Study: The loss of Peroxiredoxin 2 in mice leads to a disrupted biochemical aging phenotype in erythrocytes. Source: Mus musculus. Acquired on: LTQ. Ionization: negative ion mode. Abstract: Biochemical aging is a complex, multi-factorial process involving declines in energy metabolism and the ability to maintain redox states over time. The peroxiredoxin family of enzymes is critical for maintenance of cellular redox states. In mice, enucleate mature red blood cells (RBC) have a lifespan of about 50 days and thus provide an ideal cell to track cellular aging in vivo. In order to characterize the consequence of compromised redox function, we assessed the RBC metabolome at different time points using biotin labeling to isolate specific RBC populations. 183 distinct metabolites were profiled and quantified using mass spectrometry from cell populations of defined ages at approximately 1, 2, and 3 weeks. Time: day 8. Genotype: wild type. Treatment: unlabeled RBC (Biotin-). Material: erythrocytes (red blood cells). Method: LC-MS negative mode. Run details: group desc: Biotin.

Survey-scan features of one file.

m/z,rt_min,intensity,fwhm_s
530.8,0.55,3.9e4,2
364.9,0.55,1.9e4,2
264.9,0.56,3.8e5,3
132.1,0.56,8.6e4,3
339.0,0.56,2.5e4,3
191.0,0.57,4.8e4,2
450.8,0.57,2.0e4,2
173.1,0.57,1.5e4,3
185.0,0.58,1.1e5,2
167.1,0.58,1.8e4,3
362.8,0.60,3.2e4,2
354.1,0.60,1.6e4,4
169.0,0.60,3.3e4,3
283.0,0.60,2.3e4,2
147.1,0.60,2.2e4,4
229.0,0.60,2.1e4,3
259.1,0.60,1.7e4,3
195.0,0.61,3.9e5,3
292.9,0.61,1.9e5,3
390.6,0.61,1.6e5,2
488.5,0.61,1.0e5,2
143.0,0.61,6.6e4,3
171.1,0.61,5.0e4,3
115.0,0.61,4.0e4,3
586.5,0.61,4.0e4,2
117.1,0.61,3.1e4,3
130.1,0.61,2.2e4,3
366.8,0.61,2.1e4,3
269.0,0.61,2.1e4,3
364.7,0.61,1.9e4,3
464.6,0.61,1.9e4,2
134.2,0.61,1.4e4,4
506.0,0.62,3.2e4,2
252.5,0.62,2.3e4,2
603.6,0.62,2.1e4,2
146.1,0.63,6.3e4,3
133.1,0.64,3.6e5,4
611.1,0.64,9.3e4,2
244.0,0.64,3.9e4,3
207.0,0.64,3.6e4,2
